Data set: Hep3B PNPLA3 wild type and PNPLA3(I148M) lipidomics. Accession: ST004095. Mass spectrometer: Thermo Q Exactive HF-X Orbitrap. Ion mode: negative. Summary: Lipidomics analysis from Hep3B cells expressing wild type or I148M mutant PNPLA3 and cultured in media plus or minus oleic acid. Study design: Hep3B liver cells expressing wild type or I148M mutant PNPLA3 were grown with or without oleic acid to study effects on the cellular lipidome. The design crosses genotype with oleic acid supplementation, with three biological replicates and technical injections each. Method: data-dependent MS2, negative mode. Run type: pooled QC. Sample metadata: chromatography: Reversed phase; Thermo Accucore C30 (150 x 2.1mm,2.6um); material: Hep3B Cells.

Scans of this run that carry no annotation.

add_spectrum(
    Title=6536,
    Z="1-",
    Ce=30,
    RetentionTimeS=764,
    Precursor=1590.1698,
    mzs=np.array([281.248,255.233,506.327,744.557,770.572,480.311,168.042]),
    intensities=np.array([1.00,0.21,0.04,0.03,0.03,0.02,0.02])
)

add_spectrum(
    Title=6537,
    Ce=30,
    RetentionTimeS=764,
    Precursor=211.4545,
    mzs=np.array([130.731,108.390,191.597,52.142,192.419,51.489,102.517,77.236,172.440,51.688]),
    intensities=np.array([1.00,0.96,0.89,0.89,0.83,0.81,0.81,0.80,0.78,0.76])
)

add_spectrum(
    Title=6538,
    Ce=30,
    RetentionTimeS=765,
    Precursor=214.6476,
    mzs=np.array([62.069,75.958,163.067]),
    intensities=np.array([1.00,0.91,0.90])
)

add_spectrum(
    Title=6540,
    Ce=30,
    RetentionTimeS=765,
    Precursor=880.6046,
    mzs=np.array([302.831,303.232,309.280,255.233,239.745,659.515,62.091,249.114,186.143,107.105,91.000]),
    intensities=np.array([1.00,0.86,0.55,0.27,0.25,0.25,0.24,0.23,0.20,0.20,0.18])
)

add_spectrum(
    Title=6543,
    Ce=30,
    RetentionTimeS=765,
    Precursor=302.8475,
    mzs=np.array([209.069,224.861,130.908,62.088,156.099,74.945]),
    intensities=np.array([1.00,0.99,0.98,0.85,0.80,0.78])
)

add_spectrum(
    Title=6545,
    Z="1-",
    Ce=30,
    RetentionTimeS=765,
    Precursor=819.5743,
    mzs=np.array([302.837,358.283,62.087,357.280,277.700,281.248,232.872,187.132,177.988,508.560,206.063,593.263,285.906,75.873,139.143,133.124]),
    intensities=np.array([1.00,0.62,0.50,0.39,0.30,0.28,0.27,0.27,0.27,0.27,0.26,0.26,0.26,0.25,0.23,0.22])
)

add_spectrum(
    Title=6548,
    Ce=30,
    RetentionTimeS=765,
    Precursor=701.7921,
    mzs=np.array([302.828,62.078,66.901,410.159,562.768,84.985,648.359,79.021,115.977]),
    intensities=np.array([1.00,0.34,0.29,0.28,0.24,0.23,0.23,0.22,0.20])
)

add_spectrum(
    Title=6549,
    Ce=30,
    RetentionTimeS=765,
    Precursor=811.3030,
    mzs=np.array([302.823,716.107,302.844,716.169,484.110,404.660,175.095,716.032,88.095,110.026,458.415,93.101,186.231,422.300,63.887,567.266,59.919]),
    intensities=np.array([1.00,0.36,0.35,0.20,0.19,0.18,0.18,0.16,0.16,0.16,0.16,0.15,0.15,0.15,0.15,0.15,0.14])
)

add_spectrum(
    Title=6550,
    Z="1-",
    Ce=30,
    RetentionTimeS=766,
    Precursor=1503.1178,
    mzs=np.array([281.249,255.233,282.252,256.237,302.835,702.075,910.007,155.692,196.038,294.054,478.289,208.154,818.562,250.702,185.226,228.284,135.874,108.401,128.403,126.322,120.745,110.864]),
    intensities=np.array([1.00,0.76,0.29,0.24,0.14,0.06,0.05,0.04,0.04,0.04,0.04,0.04,0.04,0.04,0.04,0.04,0.03,0.03,0.03,0.03,0.03,0.03])
)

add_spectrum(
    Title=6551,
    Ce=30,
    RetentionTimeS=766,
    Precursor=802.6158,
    mzs=np.array([302.833,742.598,168.043,279.232,702.560,62.087,62.949,115.867,393.047,256.927,642.146,105.023,85.075,82.930,114.096,60.020]),
    intensities=np.array([1.00,0.60,0.40,0.28,0.28,0.23,0.23,0.22,0.20,0.19,0.19,0.18,0.18,0.17,0.17,0.16])
)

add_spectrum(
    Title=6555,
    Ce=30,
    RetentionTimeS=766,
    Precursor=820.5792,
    mzs=np.array([302.824,281.249,703.010,62.083,710.508,303.234,192.772,510.579,306.903,290.970,414.768,430.823]),
    intensities=np.array([1.00,0.72,0.52,0.38,0.36,0.29,0.27,0.26,0.24,0.23,0.23,0.22])
)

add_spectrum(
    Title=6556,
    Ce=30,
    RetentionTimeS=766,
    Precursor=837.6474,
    mzs=np.array([302.832,62.092,703.537,569.990,816.978,71.894,119.160,76.964,321.340,285.903]),
    intensities=np.array([1.00,0.30,0.28,0.24,0.23,0.21,0.20,0.20,0.19,0.19])
)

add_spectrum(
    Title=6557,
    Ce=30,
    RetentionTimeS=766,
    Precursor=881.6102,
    mzs=np.array([302.837,716.234,302.816,303.232,304.236,529.349,138.830,212.163,406.426,626.210,721.643,282.687,67.064,73.037,124.107,604.835,139.872,125.027]),
    intensities=np.array([1.00,0.38,0.35,0.30,0.27,0.19,0.19,0.19,0.18,0.18,0.17,0.17,0.16,0.16,0.15,0.15,0.14,0.14])
)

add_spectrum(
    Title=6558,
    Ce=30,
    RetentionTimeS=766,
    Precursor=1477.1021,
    mzs=np.array([281.249,255.233,302.820,282.252,302.844,256.236,716.286,1068.758,188.891,648.715,294.060]),
    intensities=np.array([1.00,0.86,0.36,0.36,0.22,0.18,0.11,0.08,0.07,0.07,0.06])
)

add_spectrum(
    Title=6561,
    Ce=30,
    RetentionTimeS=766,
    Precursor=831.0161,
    mzs=np.array([281.248,282.252,168.042]),
    intensities=np.array([1.00,0.11,0.03])
)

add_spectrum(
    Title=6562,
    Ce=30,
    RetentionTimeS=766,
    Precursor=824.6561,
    mzs=np.array([302.840,302.817,718.694,756.885,324.896,692.433,502.483,77.942,94.881,221.245,152.126,60.893]),
    intensities=np.array([1.00,0.62,0.44,0.25,0.21,0.20,0.20,0.18,0.17,0.17,0.16,0.15])
)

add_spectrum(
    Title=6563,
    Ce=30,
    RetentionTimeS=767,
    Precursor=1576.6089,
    mzs=np.array([302.826,709.937,283.263,1213.314,557.028,291.458,153.674,336.453,161.443,279.701,326.554,160.666]),
    intensities=np.array([1.00,0.25,0.22,0.19,0.18,0.16,0.16,0.14,0.14,0.14,0.14,0.12])
)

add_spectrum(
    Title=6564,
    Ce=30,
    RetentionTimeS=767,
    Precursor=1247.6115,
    mzs=np.array([302.828,709.896,302.847,455.094,1210.402,1061.033,1151.950,781.836,650.784,264.049,200.215]),
    intensities=np.array([1.00,0.44,0.30,0.19,0.19,0.18,0.18,0.18,0.16,0.16,0.15])
)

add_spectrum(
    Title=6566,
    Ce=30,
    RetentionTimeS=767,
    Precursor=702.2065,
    mzs=np.array([302.822,354.145,505.172,467.703,249.218,280.865,206.894,168.827,207.798,323.297,319.735,116.903,196.048]),
    intensities=np.array([1.00,0.40,0.38,0.37,0.36,0.36,0.36,0.35,0.33,0.33,0.32,0.32,0.32])
)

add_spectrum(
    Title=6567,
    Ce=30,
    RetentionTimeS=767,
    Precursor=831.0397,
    mzs=np.array([281.248,282.252,168.042]),
    intensities=np.array([1.00,0.10,0.02])
)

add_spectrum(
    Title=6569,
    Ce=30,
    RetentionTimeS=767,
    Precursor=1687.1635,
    mzs=np.array([302.841,302.820,714.090,714.032,1349.828,590.383,194.273,1217.954,722.839,163.452,819.920,119.693,488.947,315.439,496.740,432.962]),
    intensities=np.array([1.00,0.92,0.42,0.35,0.34,0.32,0.30,0.30,0.29,0.29,0.28,0.27,0.27,0.26,0.26,0.25])
)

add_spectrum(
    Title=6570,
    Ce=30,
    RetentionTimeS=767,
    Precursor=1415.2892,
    mzs=np.array([302.821,302.845,714.105,714.034,1284.337,1175.284,722.010,1086.378,199.019,452.112,219.122,1017.243,666.961,267.203,669.011,693.196,383.159,128.875,275.919,666.684,109.010]),
    intensities=np.array([1.00,0.64,0.42,0.25,0.25,0.24,0.23,0.23,0.22,0.21,0.21,0.20,0.19,0.19,0.19,0.19,0.18,0.18,0.18,0.17,0.17])
)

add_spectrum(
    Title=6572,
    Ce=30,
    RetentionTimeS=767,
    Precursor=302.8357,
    mzs=np.array([214.904,302.832,53.936,296.053]),
    intensities=np.array([1.00,0.28,0.27,0.25])
)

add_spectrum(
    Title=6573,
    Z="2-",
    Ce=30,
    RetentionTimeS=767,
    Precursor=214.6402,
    mzs=np.array([302.833,377.823,346.609,87.529,53.854,242.761,61.852,71.425,77.745,123.843,83.005,109.904,123.574,58.269,104.494,54.734,64.777,60.493,75.721]),
    intensities=np.array([1.00,1.00,0.95,0.90,0.89,0.88,0.85,0.83,0.83,0.82,0.82,0.81,0.80,0.79,0.77,0.77,0.76,0.74,0.71])
)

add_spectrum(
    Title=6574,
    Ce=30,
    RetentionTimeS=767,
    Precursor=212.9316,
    mzs=np.array([168.988,173.372,145.502,55.285,65.814,71.477,109.567,125.917,138.735,85.231,58.525,77.015,52.338]),
    intensities=np.array([1.00,0.03,0.03,0.03,0.03,0.02,0.02,0.02,0.02,0.02,0.02,0.02,0.02])
)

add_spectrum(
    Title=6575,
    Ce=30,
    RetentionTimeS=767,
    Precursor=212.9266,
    mzs=np.array([168.989,173.052,130.840,56.027,144.108]),
    intensities=np.array([1.00,0.03,0.03,0.03,0.02])
)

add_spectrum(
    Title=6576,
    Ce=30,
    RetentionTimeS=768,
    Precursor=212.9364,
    mzs=np.array([168.989,166.993,61.982,147.134,84.044,78.919,172.860,192.990,73.901,120.057]),
    intensities=np.array([1.00,0.04,0.03,0.03,0.03,0.03,0.03,0.03,0.03,0.03])
)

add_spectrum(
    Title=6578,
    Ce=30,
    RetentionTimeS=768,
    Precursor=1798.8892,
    mzs=np.array([302.837,709.108,1021.391,1161.248,1682.753,977.225,562.725,962.017,141.072,1101.669,340.824,320.452,543.788,1266.407,391.062,287.313,220.402]),
    intensities=np.array([1.00,0.27,0.23,0.22,0.20,0.19,0.19,0.19,0.19,0.19,0.18,0.18,0.18,0.17,0.17,0.16,0.16])
)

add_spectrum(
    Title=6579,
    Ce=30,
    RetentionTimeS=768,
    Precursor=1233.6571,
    mzs=np.array([212.925,212.938,460.885,302.832,1029.092,963.636,317.692,611.141,411.248,1113.141,483.442,930.462,645.885,402.474,571.915,1131.287,99.033]),
    intensities=np.array([1.00,0.45,0.31,0.28,0.26,0.26,0.25,0.24,0.23,0.23,0.22,0.22,0.21,0.21,0.21,0.21,0.20])
)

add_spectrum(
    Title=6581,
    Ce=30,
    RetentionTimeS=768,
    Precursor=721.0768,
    mzs=np.array([302.840,302.820,62.078,702.374,490.936,188.828,666.205,523.350]),
    intensities=np.array([1.00,0.96,0.61,0.58,0.52,0.49,0.46,0.45])
)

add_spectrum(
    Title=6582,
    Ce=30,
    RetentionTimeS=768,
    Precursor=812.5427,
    mzs=np.array([283.265,302.840,152.995,302.819,62.076,305.248,702.356,153.914,480.546,528.750,722.722,714.379,668.409,406.148,436.460,187.054,330.277,145.831]),
    intensities=np.array([1.00,0.39,0.37,0.36,0.25,0.25,0.23,0.21,0.19,0.19,0.19,0.18,0.18,0.17,0.17,0.17,0.17,0.17])
)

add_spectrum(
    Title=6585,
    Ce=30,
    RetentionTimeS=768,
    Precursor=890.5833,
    mzs=np.array([302.829,866.264,62.056,377.004,702.115,708.867,518.579,80.069,140.832,139.002,269.323,310.116,587.506]),
    intensities=np.array([1.00,0.31,0.31,0.30,0.27,0.27,0.26,0.26,0.23,0.23,0.23,0.23,0.23])
)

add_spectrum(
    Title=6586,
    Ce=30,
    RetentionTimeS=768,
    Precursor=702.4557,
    mzs=np.array([302.835,475.020,139.043,205.201,237.989,249.729]),
    intensities=np.array([1.00,0.14,0.13,0.13,0.11,0.11])
)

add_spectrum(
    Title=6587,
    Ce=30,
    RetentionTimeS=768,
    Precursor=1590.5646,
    mzs=np.array([281.248,255.233,282.252,302.825,506.324,744.555,770.570,168.042]),
    intensities=np.array([1.00,0.20,0.06,0.05,0.03,0.03,0.03,0.02])
)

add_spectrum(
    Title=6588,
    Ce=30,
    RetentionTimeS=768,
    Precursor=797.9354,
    mzs=np.array([302.836,302.816,702.508,702.004,62.074,301.725,296.168,500.751,656.904,546.421,402.226,738.845,462.521,539.668,214.013,665.708,316.697,365.183,210.936,506.944]),
    intensities=np.array([1.00,0.41,0.35,0.27,0.26,0.25,0.25,0.24,0.23,0.23,0.23,0.23,0.22,0.22,0.22,0.22,0.21,0.21,0.20,0.19])
)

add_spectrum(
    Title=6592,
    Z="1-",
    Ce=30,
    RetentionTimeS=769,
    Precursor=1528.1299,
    mzs=np.array([281.248,302.833,377.686,385.883,255.230,1332.259,742.535,416.163,340.743,300.509,291.587,165.529,379.814,515.351,116.851,195.664]),
    intensities=np.array([1.00,0.12,0.02,0.02,0.02,0.02,0.02,0.02,0.02,0.02,0.02,0.02,0.02,0.02,0.02,0.02])
)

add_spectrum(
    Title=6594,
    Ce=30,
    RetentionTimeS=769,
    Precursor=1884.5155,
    mzs=np.array([302.828,302.849,722.260,722.181,719.325,1325.188,830.251,541.813,313.908,1296.946,1579.755,138.507,1108.335,1107.605,309.125,255.776,288.909]),
    intensities=np.array([1.00,0.23,0.21,0.20,0.14,0.13,0.13,0.13,0.12,0.11,0.11,0.11,0.11,0.10,0.10,0.09,0.09])
)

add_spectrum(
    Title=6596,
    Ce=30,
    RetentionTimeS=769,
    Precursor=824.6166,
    mzs=np.array([302.830,719.660,123.144,307.350,673.323,186.984,339.880,102.899,67.095,156.942,89.921]),
    intensities=np.array([1.00,0.26,0.13,0.12,0.11,0.11,0.10,0.10,0.10,0.09,0.09])
)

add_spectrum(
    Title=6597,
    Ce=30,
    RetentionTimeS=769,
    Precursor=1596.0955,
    mzs=np.array([302.831,281.248,703.045,1415.658,1223.480,369.725,1138.718,677.506,114.354,285.538,507.428,326.083,694.640,115.591,219.738,243.346,635.034,155.979,183.743,129.270,119.003]),
    intensities=np.array([1.00,0.83,0.31,0.26,0.25,0.25,0.24,0.24,0.23,0.23,0.22,0.22,0.21,0.21,0.21,0.20,0.20,0.20,0.20,0.19,0.19])
)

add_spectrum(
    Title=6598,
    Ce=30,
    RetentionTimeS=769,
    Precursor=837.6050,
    mzs=np.array([302.833,757.510,576.468,62.065,168.970,702.197,552.699,335.349,277.196,59.047]),
    intensities=np.array([1.00,0.32,0.27,0.26,0.26,0.25,0.25,0.24,0.22,0.22])
)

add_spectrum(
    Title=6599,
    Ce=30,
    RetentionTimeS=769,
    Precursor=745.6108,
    mzs=np.array([281.248,282.252,255.233,256.236,214.903,283.254,168.042,214.891,253.217,224.069,284.257,110.113,538.898,477.974,287.774,72.001,242.880,52.955,122.946,313.336]),
    intensities=np.array([1.00,0.79,0.61,0.41,0.10,0.09,0.08,0.07,0.07,0.06,0.04,0.04,0.04,0.04,0.03,0.03,0.03,0.03,0.03,0.03])
)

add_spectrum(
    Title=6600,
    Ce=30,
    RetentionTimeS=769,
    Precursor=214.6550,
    mzs=np.array([136.102,79.072,63.957,192.835,90.066]),
    intensities=np.array([1.00,0.87,0.83,0.82,0.78])
)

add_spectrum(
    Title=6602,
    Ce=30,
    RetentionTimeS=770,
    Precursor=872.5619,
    mzs=np.array([302.838,112.984,702.233,62.075,819.318,265.321,168.043,254.911]),
    intensities=np.array([1.00,0.96,0.54,0.29,0.28,0.26,0.25,0.25])
)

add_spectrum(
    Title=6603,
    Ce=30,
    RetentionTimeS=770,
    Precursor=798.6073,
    mzs=np.array([302.838,302.818,62.078,604.066,488.955,705.075,602.147,101.864,518.783,693.262,635.172,74.040,560.451,507.147,90.969,116.048]),
    intensities=np.array([1.00,0.92,0.57,0.54,0.53,0.46,0.45,0.45,0.44,0.44,0.44,0.43,0.43,0.43,0.43,0.40])
)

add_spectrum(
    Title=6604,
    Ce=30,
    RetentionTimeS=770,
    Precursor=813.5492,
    mzs=np.array([302.835,709.570,104.965,281.774,481.990,99.946,468.878,496.919,106.060,443.230,323.801,93.866,101.910,61.888,124.957]),
    intensities=np.array([1.00,0.25,0.18,0.16,0.16,0.16,0.16,0.16,0.15,0.15,0.15,0.14,0.14,0.14,0.14])
)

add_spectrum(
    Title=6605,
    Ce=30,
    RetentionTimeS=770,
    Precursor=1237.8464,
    mzs=np.array([302.834,152.090,387.669,549.896,651.829,340.942,246.195,638.059,398.276,295.125,119.993,297.029,120.022,269.053]),
    intensities=np.array([1.00,0.32,0.31,0.31,0.31,0.30,0.30,0.29,0.29,0.28,0.28,0.28,0.27,0.26])
)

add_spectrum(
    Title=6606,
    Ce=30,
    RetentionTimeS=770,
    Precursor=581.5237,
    mzs=np.array([302.837,398.830,212.065,529.078,371.775,417.163,73.019,69.995]),
    intensities=np.array([1.00,0.43,0.42,0.42,0.38,0.37,0.36,0.36])
)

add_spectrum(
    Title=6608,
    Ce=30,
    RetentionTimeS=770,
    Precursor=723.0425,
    mzs=np.array([302.830,62.074,360.017,476.850,701.838,643.644,130.075,137.968,639.403,52.082,158.191]),
    intensities=np.array([1.00,0.39,0.29,0.29,0.26,0.25,0.25,0.23,0.23,0.23,0.22])
)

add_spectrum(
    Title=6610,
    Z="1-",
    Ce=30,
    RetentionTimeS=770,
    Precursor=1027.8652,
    mzs=np.array([302.821,302.844,715.473,299.259,699.607,959.176,421.366,962.020,947.844,951.931,715.407,555.239,470.467]),
    intensities=np.array([1.00,0.64,0.40,0.29,0.26,0.22,0.21,0.20,0.19,0.19,0.19,0.18,0.18])
)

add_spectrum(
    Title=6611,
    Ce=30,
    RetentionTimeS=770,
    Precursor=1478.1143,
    mzs=np.array([281.248,302.838,282.251,715.086,255.233,256.236,302.817,1057.928,237.149,818.671,631.860,827.811,852.803,210.002,348.742,296.330,154.871,129.956]),
    intensities=np.array([1.00,0.92,0.67,0.52,0.50,0.38,0.30,0.22,0.19,0.18,0.18,0.18,0.16,0.16,0.16,0.15,0.14,0.14])
)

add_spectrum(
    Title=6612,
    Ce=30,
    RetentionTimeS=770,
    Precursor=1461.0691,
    mzs=np.array([281.248,302.820,282.252,255.233,302.843,715.192,715.115,1001.712,1058.720,122.004,831.591,645.745,210.063]),
    intensities=np.array([1.00,0.29,0.20,0.19,0.15,0.11,0.10,0.07,0.07,0.07,0.07,0.07,0.05])
)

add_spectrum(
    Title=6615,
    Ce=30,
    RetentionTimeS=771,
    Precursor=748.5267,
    mzs=np.array([302.837,301.218,701.546,62.064,396.066,264.090,178.147,182.882,115.009,89.099]),
    intensities=np.array([1.00,0.54,0.49,0.44,0.40,0.39,0.39,0.38,0.38,0.34])
)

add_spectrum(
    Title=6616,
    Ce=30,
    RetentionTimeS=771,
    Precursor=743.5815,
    mzs=np.array([281.248,282.252,140.011,196.037]),
    intensities=np.array([1.00,0.80,0.04,0.03])
)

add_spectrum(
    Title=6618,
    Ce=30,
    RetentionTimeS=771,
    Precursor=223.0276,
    mzs=np.array([223.028,92.995,174.161,200.209]),
    intensities=np.array([1.00,0.18,0.17,0.16])
)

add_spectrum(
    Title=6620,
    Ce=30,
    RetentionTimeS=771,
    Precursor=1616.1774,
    mzs=np.array([281.248,302.826,770.570,710.876,1203.273,506.321]),
    intensities=np.array([1.00,0.12,0.06,0.03,0.02,0.02])
)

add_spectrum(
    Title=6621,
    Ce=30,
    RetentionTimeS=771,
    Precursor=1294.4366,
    mzs=np.array([302.829,703.361,252.207,234.101,316.888,242.301,457.369,205.065,168.106,293.992,139.178,180.182,337.668]),
    intensities=np.array([1.00,0.30,0.23,0.20,0.19,0.19,0.19,0.18,0.18,0.18,0.17,0.17,0.17])
)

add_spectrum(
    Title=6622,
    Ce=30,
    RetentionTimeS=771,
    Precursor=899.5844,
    mzs=np.array([112.985,302.823,701.822,630.483,296.997,190.785,64.093,74.999,154.065]),
    intensities=np.array([1.00,0.96,0.72,0.53,0.51,0.50,0.45,0.42,0.40])
)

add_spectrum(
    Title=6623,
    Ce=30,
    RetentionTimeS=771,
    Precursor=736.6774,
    mzs=np.array([302.837,701.617,685.823,155.144,571.388,503.096,365.999,364.137,236.108,62.058,518.221,60.889]),
    intensities=np.array([1.00,0.46,0.39,0.35,0.33,0.33,0.32,0.32,0.31,0.29,0.29,0.27])
)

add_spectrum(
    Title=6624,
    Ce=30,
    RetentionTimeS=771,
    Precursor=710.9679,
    mzs=np.array([302.826,62.056,402.872,201.106,93.860,206.969]),
    intensities=np.array([1.00,0.35,0.33,0.33,0.29,0.29])
)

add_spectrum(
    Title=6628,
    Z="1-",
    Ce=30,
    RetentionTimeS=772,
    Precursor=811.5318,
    mzs=np.array([302.838,281.248,282.253,302.817,715.560,715.496,62.059,419.705,63.999]),
    intensities=np.array([1.00,0.48,0.33,0.31,0.28,0.28,0.18,0.17,0.15])
)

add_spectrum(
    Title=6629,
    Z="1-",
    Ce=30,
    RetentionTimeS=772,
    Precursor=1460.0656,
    mzs=np.array([281.248,302.825,255.233,716.405,1391.660,888.725,407.983,319.115,365.012,107.103]),
    intensities=np.array([1.00,0.24,0.12,0.08,0.04,0.04,0.04,0.04,0.03,0.03])
)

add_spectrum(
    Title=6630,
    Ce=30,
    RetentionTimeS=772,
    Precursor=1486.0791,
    mzs=np.array([281.249,302.821,302.844,716.496,478.292,644.024,796.091,159.013,1040.184,156.058,377.328,495.150,311.906,284.104,233.032,108.085]),
    intensities=np.array([1.00,0.12,0.08,0.06,0.04,0.03,0.03,0.03,0.03,0.03,0.02,0.02,0.02,0.02,0.02,0.02])
)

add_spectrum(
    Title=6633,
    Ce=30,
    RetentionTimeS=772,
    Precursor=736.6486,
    mzs=np.array([302.835,703.793,172.941,356.748,229.835,546.159,421.102,157.884,606.738,73.948,270.087,294.095,185.089,152.183,278.996]),
    intensities=np.array([1.00,0.28,0.22,0.21,0.21,0.21,0.20,0.20,0.19,0.19,0.18,0.18,0.17,0.17,0.17])
)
